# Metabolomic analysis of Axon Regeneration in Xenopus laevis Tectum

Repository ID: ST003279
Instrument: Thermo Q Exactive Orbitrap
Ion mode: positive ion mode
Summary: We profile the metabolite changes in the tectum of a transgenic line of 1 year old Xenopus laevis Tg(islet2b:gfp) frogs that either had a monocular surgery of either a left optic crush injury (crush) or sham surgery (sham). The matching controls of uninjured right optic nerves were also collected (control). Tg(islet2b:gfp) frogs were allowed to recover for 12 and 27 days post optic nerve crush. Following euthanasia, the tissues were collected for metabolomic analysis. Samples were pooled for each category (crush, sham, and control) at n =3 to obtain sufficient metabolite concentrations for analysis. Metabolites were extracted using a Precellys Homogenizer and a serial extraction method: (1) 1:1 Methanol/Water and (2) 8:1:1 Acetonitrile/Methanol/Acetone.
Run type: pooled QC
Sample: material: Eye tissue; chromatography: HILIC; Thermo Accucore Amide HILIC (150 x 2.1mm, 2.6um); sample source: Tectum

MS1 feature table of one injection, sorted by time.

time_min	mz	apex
2.44	277.1039	9.6e4
2.44	74.0980	8.0e4
2.44	168.1571	7.7e4
2.45	81.0464	8.9e4
2.47	430.2420	6.3e4
2.47	151.0961	6.1e4
2.49	300.2886	6.0e5
2.49	250.2004	5.7e5
2.49	337.2452	3.7e5
2.49	119.0852	3.6e5
2.49	284.3384	3.0e5
2.49	196.2054	2.9e5
2.49	148.0964	2.7e5
2.49	166.0719	2.0e5
2.49	332.3404	1.9e5
2.49	332.3202	1.5e5
2.49	129.1384	1.1e5
2.49	302.2833	1.0e5
2.49	541.2601	1.0e5
2.49	394.3222	9.8e4
2.49	401.2603	9.8e4
2.49	171.1486	9.0e4
2.49	393.2079	8.8e4
2.49	299.2682	8.5e4
2.49	386.2370	7.9e4
2.49	223.1726	7.2e4
2.49	321.1299	6.9e4
2.49	186.1847	6.8e4
2.49	143.1175	6.7e4
2.49	163.1225	6.4e4
2.49	364.3407	6.2e4
2.49	294.2264	6.2e4
2.51	740.4613	5.5e5
2.51	87.0556	1.2e5
2.52	178.1220	5.7e4
2.52	402.3717	5.6e4
2.52	80.0373	5.6e4
2.54	100.0395	2.5e5
2.56	83.0620	8.6e5
2.56	83.0685	1.5e5
2.56	87.7107	5.7e4
2.58	369.4270	3.6e5
2.58	119.0853	2.6e5
2.58	342.2626	1.1e5
2.58	134.0806	1.0e5
2.58	449.3469	9.7e4
2.59	69.0453	9.5e5
2.59	338.2426	7.9e5
2.59	354.4081	4.7e5
2.59	136.0502	3.9e5
2.59	457.2924	8.4e4
2.59	336.2422	8.2e4
2.59	113.0709	6.4e4
2.61	763.4897	6.0e4
2.61	138.0910	5.8e4
2.63	167.0922	1.4e5
2.63	655.3987	6.5e4
2.65	272.0993	6.0e5
2.65	83.0567	2.6e5
2.66	837.5229	1.5e6
2.66	374.3404	9.6e5
2.66	336.2360	3.6e5
2.66	284.3216	3.4e5
2.66	119.0853	3.1e5
2.66	388.3195	1.4e5
2.66	301.2919	1.4e5
2.66	600.3914	1.2e5
2.66	92.9456	1.2e5
2.66	355.4114	1.1e5
2.66	576.4306	1.1e5
2.66	864.5504	1.1e5
2.66	460.2524	9.4e4
2.66	840.5428	8.6e4
2.66	362.2464	8.4e4
2.66	348.3160	8.0e4
2.66	553.3117	6.9e4
2.66	300.3162	6.6e4
2.66	753.5162	6.6e4
2.66	93.0570	5.8e4
2.66	321.2971	5.7e4
2.66	335.3400	5.4e4
2.68	134.0808	1.0e5
2.68	741.9778	5.6e4
2.72	88.1124	9.6e5
2.72	79.9901	6.0e5
2.72	87.1001	3.9e5
2.73	84.0578	6.8e5
2.73	79.0421	1.1e5
2.75	83.0682	1.7e5
2.75	423.2734	1.6e5
2.75	147.1205	1.4e5
2.75	126.1275	8.1e4
2.75	287.3402	5.9e4
2.77	305.3021	1.5e6
2.77	774.5407	1.5e6
2.77	298.3457	1.3e6
2.77	368.4238	1.1e6
2.77	348.3248	1.1e6
2.77	750.5413	9.9e5
2.77	748.5252	7.3e5
2.77	340.3925	7.2e5
2.77	838.5351	7.1e5
2.77	312.3613	5.7e5
2.77	812.5202	5.3e5
2.77	784.4875	5.2e5
2.77	270.3145	5.0e5
2.77	273.0833	4.8e5
2.77	776.5576	4.6e5
2.77	318.2781	4.4e5
2.77	828.5136	4.0e5
2.77	159.0273	3.4e5
2.77	376.3560	3.4e5
2.77	342.3355	3.3e5
2.77	320.2937	3.0e5
2.77	810.5040	2.8e5
2.77	375.3437	2.8e5
2.77	330.3142	2.7e5
2.77	175.0012	2.5e5
2.77	91.0544	2.4e5
2.77	242.2834	2.4e5
2.77	285.3270	2.3e5
2.77	390.3352	2.1e5
2.77	296.2937	2.1e5
2.77	360.2883	2.1e5
2.77	193.1330	2.0e5
2.77	200.0536	1.7e5
2.77	554.2857	1.7e5
2.77	330.1987	1.7e5
2.77	368.3509	1.6e5
2.77	340.3199	1.6e5
2.77	360.2366	1.4e5
2.77	282.1901	1.4e5
2.77	374.2611	1.4e5
2.77	229.2712	1.4e5
2.77	214.2522	1.4e5
2.77	372.2421	1.3e5
2.77	155.0689	1.3e5
2.77	722.5096	1.2e5
2.77	344.2936	1.1e5
2.77	772.5247	1.1e5
2.77	183.1002	1.1e5
2.77	242.2471	1.1e5
2.77	356.3147	9.7e4
2.77	188.1640	9.7e4
2.77	179.0688	8.9e4
2.77	358.2265	8.6e4
2.77	648.3777	8.5e4
2.77	414.3352	8.1e4
2.77	384.3458	8.0e4
2.77	318.2174	7.9e4
2.77	299.2683	7.5e4
2.77	741.4775	7.4e4
2.77	725.5283	7.3e4
2.77	309.2454	7.2e4
2.77	86.0591	6.9e4
2.77	841.5527	6.3e4
2.77	866.5655	5.8e4
2.77	763.9915	5.8e4
2.77	313.2919	5.8e4
2.77	592.6731	5.5e4
2.77	482.4035	5.4e4
2.77	87.7088	5.4e4
2.79	83.0563	2.2e5
2.79	83.0529	1.4e5
2.79	788.5198	1.0e5
2.79	95.0622	8.4e4
2.80	119.0853	1.1e5
2.82	746.5090	8.8e4
2.82	763.4896	6.0e4
2.84	789.5230	5.3e4
2.87	210.1345	6.6e4
2.89	791.5390	3.2e5
2.89	445.7883	7.2e4
2.91	344.2419	9.0e4
2.91	736.4882	5.3e4
2.93	752.5567	1.5e5
2.94	134.0808	7.4e4
2.94	778.5719	6.2e4
2.96	83.0564	2.4e5
2.98	233.2005	5.4e5
2.98	284.3385	2.2e5
2.98	278.0663	8.2e4
2.98	343.3388	5.6e4
2.99	286.3094	1.2e6
2.99	156.1379	7.0e5
2.99	790.5356	6.9e5
2.99	288.2887	6.6e5
2.99	766.5370	6.4e5
2.99	768.5522	6.1e5
2.99	314.3042	5.5e5
2.99	138.0424	5.1e5
2.99	738.5046	3.8e5
2.99	728.5568	3.6e5
2.99	284.3223	3.5e5
2.99	740.5208	3.5e5
2.99	362.3040	3.5e5
2.99	700.5254	3.1e5
2.99	872.5395	3.0e5
2.99	236.1499	3.0e5
2.99	916.5657	2.4e5
2.99	467.2998	2.4e5
2.99	452.2660	2.3e5
2.99	762.5045	2.0e5
2.99	388.2403	1.7e5
2.99	726.5415	1.5e5
2.99	445.2866	1.4e5
2.99	724.5255	1.2e5
2.99	244.2628	1.2e5
2.99	314.3405	1.2e5
2.99	428.3720	9.7e4
2.99	702.5414	9.6e4
2.99	430.3877	9.5e4
2.99	389.2996	9.3e4
2.99	111.0553	9.0e4
2.99	195.0984	8.9e4
2.99	351.1998	8.6e4
2.99	84.9457	7.8e4
2.99	187.1436	7.7e4
2.99	88.0603	7.7e4
2.99	287.3402	6.7e4
2.99	786.5044	6.6e4
2.99	340.2568	6.1e4
2.99	732.5505	5.8e4
2.99	779.5747	5.5e4
2.99	808.0172	5.4e4
3.05	119.1178	5.5e4
3.06	167.1538	5.8e5
3.06	300.3164	5.4e4
3.08	299.3047	7.4e5
3.08	271.2734	7.2e5
3.08	228.2315	6.9e5
3.08	258.2783	6.5e5
3.08	230.2472	5.3e5
3.08	182.1899	4.6e5
3.08	124.0868	3.5e5
3.08	166.0719	3.0e5
3.08	599.3882	2.2e5
3.08	200.2367	1.6e5
3.08	402.3565	1.2e5
3.08	489.8144	1.1e5
3.08	917.5686	1.0e5
3.08	635.3646	1.0e5
3.08	274.2731	8.1e4
3.08	564.3946	7.9e4
3.08	137.0648	7.8e4
3.08	242.2470	6.8e4
3.08	408.2437	6.7e4
3.08	309.2455	5.6e4
3.10	250.1039	2.1e5
3.15	86.9505	7.9e4
3.19	489.3127	2.0e5
3.19	369.3827	1.4e5
3.19	378.1968	1.2e5
3.24	273.1881	1.5e5
3.24	86.7268	1.0e5
3.26	880.5783	1.4e5
3.26	142.1223	9.6e4
3.26	231.2505	7.1e4
3.26	364.3197	6.6e4
3.26	92.7317	5.7e4
3.29	84.5081	4.8e5
3.29	86.9508	2.3e5
3.29	92.5080	1.3e5
3.29	170.1549	7.6e4
3.29	286.2730	6.9e4
3.29	92.6196	5.8e4
3.31	734.5560	1.3e6
3.31	272.1847	9.8e5
3.31	348.2092	9.7e5
3.31	878.5664	8.8e5
3.31	778.5355	8.5e5
3.31	744.5875	8.4e5
3.31	792.5877	8.0e5
3.31	81.3936	7.8e5
3.31	818.6031	7.7e5
3.31	854.5668	7.6e5
3.31	89.6175	6.7e5
3.31	794.6041	5.4e5
3.31	756.5514	4.9e5
3.31	285.2891	4.7e5
3.31	852.5507	4.1e5
3.31	282.3146	3.5e5
3.31	790.5718	3.2e5
3.31	89.7290	3.1e5
3.31	243.1484	2.9e5
3.31	830.5670	2.8e5
3.31	346.2211	2.5e5
3.31	533.3388	2.4e5
3.31	84.2843	2.2e5
3.31	81.3930	2.2e5
3.31	86.7269	2.2e5
3.31	89.6167	2.1e5
3.31	754.5353	2.1e5
3.31	766.5724	2.0e5
3.31	229.1328	1.8e5
3.31	511.3259	1.8e5
3.31	764.5562	1.8e5
3.31	828.5504	1.6e5
3.31	214.1809	1.6e5
3.31	508.3017	1.6e5
3.31	342.3355	1.6e5
3.31	209.1642	1.5e5
3.31	186.1483	1.4e5
3.31	554.2860	1.4e5
3.31	960.5916	1.4e5
3.31	353.1440	1.3e5
3.31	89.8415	1.3e5
3.31	744.5518	1.2e5
3.31	728.5197	1.1e5
3.31	87.0624	1.0e5
3.31	530.2860	9.9e4
3.31	86.8384	9.8e4
3.31	244.2263	9.6e4
3.31	89.7282	9.5e4
3.31	81.1697	9.3e4
3.31	89.8405	9.2e4
3.31	881.5857	9.0e4
3.31	84.3958	9.0e4
3.31	89.3935	8.8e4
3.31	184.1705	8.6e4
3.31	802.5349	8.0e4
3.31	212.2003	7.6e4
3.31	82.9547	7.3e4
3.31	816.5874	7.2e4
3.31	371.3255	7.2e4
3.31	188.1639	7.1e4
3.31	84.2836	6.8e4
3.31	89.9529	5.8e4
3.33	84.5074	2.0e5
3.33	184.0727	7.5e4
3.33	81.6172	5.2e4
3.38	89.8414	1.0e5
3.38	720.5776	9.0e4
3.38	89.3935	6.7e4
3.40	772.6191	3.9e5
3.40	742.5719	9.8e4
3.41	167.1538	2.4e5
3.43	731.5390	1.0e6
3.43	84.5082	9.8e5
3.43	706.5360	9.5e5
3.43	787.6015	8.0e5
3.43	704.5200	6.4e5
3.43	788.6153	6.0e5
3.43	81.5052	4.9e5
3.43	84.6197	4.6e5
3.43	200.1653	4.5e5
3.43	746.5675	4.2e5
3.43	716.5563	4.2e5
3.43	745.5908	4.1e5
3.43	784.5820	3.3e5
3.43	577.3648	3.2e5
3.43	146.1171	3.1e5
3.43	555.3518	2.5e5
3.43	84.6190	1.3e5
3.43	81.6176	1.2e5
3.43	81.6166	1.1e5
3.43	690.5406	1.0e5
3.43	770.6034	9.8e4
3.43	84.7312	9.4e4
3.43	720.5523	8.1e4
3.43	87.3988	7.2e4
3.43	480.2704	6.3e4
3.43	155.1538	5.7e4
3.45	718.5722	1.0e6
3.45	735.5719	1.0e6
3.45	773.6222	1.9e5
3.45	81.5045	1.4e5
3.45	772.5822	1.1e5
3.45	745.5547	7.1e4
3.50	790.6202	7.7e4
3.50	146.9799	7.0e4
3.52	142.1587	2.0e5
3.52	577.8665	1.8e5
3.54	248.2212	1.2e6
3.54	621.3910	5.2e5
3.54	650.4370	1.2e5
3.54	902.5722	5.9e4
3.55	599.3778	4.2e5
3.55	464.3120	2.3e5
3.66	182.1032	8.2e5
3.66	880.5093	5.5e5
3.66	236.1499	2.8e5
3.66	528.3070	2.5e5
3.66	83.0564	2.3e5
3.66	180.0585	1.8e5
3.66	622.3939	1.3e5
3.66	199.0006	1.2e5
3.66	361.3645	1.2e5
3.66	432.2367	1.1e5
3.66	462.3481	9.3e4
3.66	460.2678	8.1e4
3.66	514.3148	7.9e4
3.66	606.3672	7.8e4
3.66	336.3096	5.9e4
3.66	465.3155	5.3e4
3.68	205.0788	6.7e5
3.68	643.4040	5.9e5
3.68	344.2267	2.1e5
3.68	520.3304	1.0e5
3.68	564.8880	9.4e4
